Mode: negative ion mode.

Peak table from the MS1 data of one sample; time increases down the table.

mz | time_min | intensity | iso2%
169.871 | 14.20 | 8.1e0 | -
486.285 | 14.20 | 6.1e0 | -
1029.526 | 14.22 | 1.5e1 | -
118.922 | 14.22 | 1.5e1 | -
102.936 | 14.22 | 1.2e1 | -
178.837 | 14.23 | 1.2e1 | -
113.927 | 14.23 | 9.6e0 | -
1020.438 | 14.23 | 4.1e0 | -
158.893 | 14.25 | 1.9e1 | -
751.418 | 14.25 | 1.3e1 | -
102.963 | 14.25 | 6.3e0 | -
485.280 | 14.27 | 1.7e1 | -
114.931 | 14.29 | 1.2e1 | -
262.809 | 14.29 | 1.0e1 | -
123.902 | 14.30 | 1.3e1 | -
198.896 | 14.32 | 1.2e1 | -
140.897 | 14.32 | 1.2e1 | -
637.135 | 14.32 | 6.1e0 | -
125.929 | 14.34 | 1.2e1 | -
483.262 | 14.34 | 1.1e1 | -
353.198 | 14.34 | 9.1e0 | -
190.881 | 14.34 | 8.1e0 | -
838.521 | 14.35 | 2.1e1 | -
293.173 | 14.35 | 1.0e1 | -
214.832 | 14.35 | 6.1e0 | -
984.551 | 14.37 | 1.0e1 | -
143.895 | 14.39 | 1.3e1 | -
258.809 | 14.39 | 9.8e0 | -
178.845 | 14.42 | 1.5e1 | -
261.807 | 14.42 | 7.1e0 | -
134.862 | 14.44 | 9.1e0 | -
144.920 | 14.47 | 1.0e1 | -
125.899 | 14.47 | 1.0e1 | -
293.168 | 14.47 | 5.1e0 | -
1013.540 | 14.51 | 2.1e1 | -
713.167 | 14.51 | 1.9e1 | -
353.199 | 14.51 | 1.4e1 | -
920.385 | 14.51 | 4.1e0 | -
101.935 | 14.52 | 1.6e1 | -
114.935 | 14.52 | 1.5e1 | -
911.466 | 14.56 | 6.1e0 | -
148.898 | 14.61 | 1.0e1 | -
118.926 | 14.63 | 1.5e1 | -
102.934 | 14.66 | 1.1e1 | -
145.899 | 14.66 | 1.0e1 | -
966.523 | 14.66 | 9.4e0 | -
1012.549 | 14.68 | 2.2e1 | -
140.897 | 14.68 | 1.0e1 | -
293.171 | 14.68 | 9.1e0 | -
258.806 | 14.68 | 8.8e0 | -
158.934 | 14.68 | 7.1e0 | -
814.462 | 14.69 | 5.1e0 | -
163.889 | 14.69 | 4.1e0 | -
169.875 | 14.71 | 1.4e1 | -
270.862 | 14.73 | 7.1e0 | -
161.890 | 14.74 | 2.2e1 | -
198.893 | 14.76 | 2.2e1 | -
158.890 | 14.76 | 2.1e1 | -
223.797 | 14.78 | 8.1e0 | -
813.483 | 14.81 | 1.0e1 | -
132.867 | 14.81 | 7.1e0 | -
180.940 | 14.83 | 1.5e1 | -
188.881 | 14.83 | 9.8e0 | -
714.175 | 14.86 | 1.1e1 | -
134.894 | 14.88 | 1.8e1 | -
241.855 | 14.88 | 1.7e1 | -
926.216 | 14.88 | 1.5e1 | -
101.935 | 14.90 | 1.4e1 | -
293.179 | 14.90 | 1.0e1 | -
199.852 | 14.91 | 2.0e1 | -
852.510 | 14.95 | 1.7e1 | -
180.942 | 14.95 | 1.4e1 | -
187.883 | 14.95 | 9.1e0 | -
178.842 | 14.97 | 1.9e1 | -
125.900 | 14.97 | 1.9e1 | -
306.783 | 14.97 | 1.2e1 | -
242.815 | 14.97 | 1.2e1 | -
143.895 | 14.98 | 2.2e1 | -
240.861 | 14.98 | 2.1e1 | -
174.861 | 14.98 | 1.9e1 | -
264.816 | 14.98 | 1.7e1 | -
447.246 | 14.98 | 1.2e1 | -
200.853 | 15.00 | 1.8e1 | -
861.427 | 15.02 | 2.1e1 | -
259.820 | 15.02 | 2.0e1 | -
804.499 | 15.03 | 1.4e1 | -
966.533 | 15.03 | 1.2e1 | -
243.811 | 15.03 | 8.1e0 | -
927.491 | 15.05 | 1.8e1 | -
881.482 | 15.05 | 1.0e1 | -
928.484 | 15.05 | 1.0e1 | -
125.898 | 15.07 | 2.0e1 | -
145.898 | 15.07 | 1.9e1 | -
118.929 | 15.07 | 1.5e1 | -
989.553 | 15.07 | 1.5e1 | -
845.449 | 15.07 | 1.5e1 | -
982.302 | 15.07 | 1.1e1 | -
878.400 | 15.07 | 8.1e0 | -
1051.229 | 15.08 | 1.0e1 | -
223.795 | 15.12 | 1.9e1 | -
198.889 | 15.12 | 1.3e1 | -
593.138 | 15.12 | 8.8e0 | -
264.818 | 15.14 | 1.2e1 | -
304.782 | 15.14 | 1.1e1 | -
198.893 | 15.15 | 2.0e1 | -
261.819 | 15.15 | 1.7e1 | -
140.898 | 15.17 | 2.1e1 | -
258.815 | 15.19 | 2.1e1 | -
804.489 | 15.19 | 2.0e1 | -
169.878 | 15.20 | 1.5e1 | -
122.968 | 15.20 | 1.1e1 | -
301.774 | 15.22 | 8.4e0 | -
985.528 | 15.24 | 9.1e0 | -
1049.254 | 15.24 | 8.1e0 | -
905.333 | 15.25 | 1.6e1 | -
303.774 | 15.25 | 1.1e1 | -
134.861 | 15.25 | 9.1e0 | -
256.820 | 15.29 | 2.2e1 | -
187.890 | 15.29 | 1.7e1 | -
174.860 | 15.31 | 1.2e1 | -
186.884 | 15.32 | 1.2e1 | -
637.140 | 15.34 | 1.4e1 | -
789.208 | 15.34 | 1.0e1 | -
188.884 | 15.36 | 2.1e1 | -
293.179 | 15.37 | 1.9e1 | -
353.195 | 15.37 | 1.8e1 | -
125.926 | 15.37 | 1.6e1 | -
176.851 | 15.37 | 1.3e1 | -
192.891 | 15.37 | 8.1e0 | -
102.932 | 15.37 | 8.1e0 | -
148.901 | 15.39 | 2.0e1 | -
258.813 | 15.41 | 2.0e1 | -
261.816 | 15.42 | 1.9e1 | -
245.818 | 15.42 | 1.6e1 | -
125.929 | 15.42 | 1.2e1 | -
132.870 | 15.42 | 1.1e1 | -
259.816 | 15.44 | 1.8e1 | -
176.847 | 15.44 | 1.4e1 | -
715.178 | 15.44 | 1.1e1 | -
244.859 | 15.44 | 6.5e0 | -
256.815 | 15.46 | 2.0e1 | -
221.799 | 15.46 | 1.8e1 | -
314.731 | 15.49 | 1.8e1 | -
187.888 | 15.51 | 1.3e1 | -
192.887 | 15.51 | 1.1e1 | -
991.557 | 15.51 | 6.1e0 | -
145.899 | 15.56 | 2.1e1 | -
264.816 | 15.58 | 1.7e1 | -
474.148 | 15.58 | 1.0e1 | -
284.797 | 15.59 | 1.0e1 | -
759.460 | 15.61 | 1.3e1 | -
243.821 | 15.63 | 1.2e1 | -
945.586 | 15.66 | 1.8e1 | -
637.135 | 15.66 | 1.6e1 | -
326.189 | 15.66 | 8.3e0 | -
473.151 | 15.66 | 8.1e0 | -
425.258 | 15.66 | 8.1e0 | -
384.724 | 15.68 | 9.1e0 | -
186.886 | 15.68 | 7.1e0 | -
242.818 | 15.70 | 1.6e1 | -
392.704 | 15.70 | 1.1e1 | -
102.931 | 15.70 | 9.1e0 | -
625.549 | 15.70 | 8.1e0 | -
425.103 | 15.70 | 8.1e0 | -
203.867 | 15.71 | 2.2e1 | -
101.933 | 15.71 | 1.6e1 | -
189.885 | 15.71 | 1.3e1 | -
805.196 | 15.75 | 1.6e1 | -
132.867 | 15.75 | 1.6e1 | -
477.141 | 15.76 | 1.8e1 | -
134.864 | 15.78 | 1.8e1 | -
946.579 | 15.78 | 1.4e1 | -
167.877 | 15.78 | 1.3e1 | -
187.890 | 15.78 | 1.1e1 | -
358.706 | 15.80 | 2.0e1 | -
240.867 | 15.80 | 1.8e1 | -
293.178 | 15.82 | 1.8e1 | -
169.874 | 15.82 | 1.4e1 | -
833.493 | 15.82 | 1.1e1 | -
992.608 | 15.82 | 1.1e1 | -
834.511 | 15.82 | 8.1e0 | -
127.898 | 15.82 | 8.1e0 | -
401.662 | 15.83 | 2.2e1 | -
425.255 | 15.83 | 6.1e0 | -
145.895 | 15.85 | 2.0e1 | -
140.901 | 15.85 | 1.5e1 | -
269.777 | 15.85 | 1.1e1 | -
781.460 | 15.85 | 8.1e0 | -
761.469 | 15.87 | 1.7e1 | -
180.837 | 15.87 | 1.3e1 | -
136.864 | 15.87 | 1.0e1 | -
134.892 | 15.88 | 1.6e1 | -
714.167 | 15.90 | 2.3e1 | -
627.401 | 15.90 | 1.0e1 | -
384.704 | 15.92 | 8.1e0 | -
791.507 | 15.93 | 2.3e1 | -
182.988 | 15.93 | 1.3e1 | -
184.889 | 15.93 | 1.0e1 | -
392.693 | 15.95 | 1.6e1 | -
501.140 | 15.97 | 9.1e0 | -
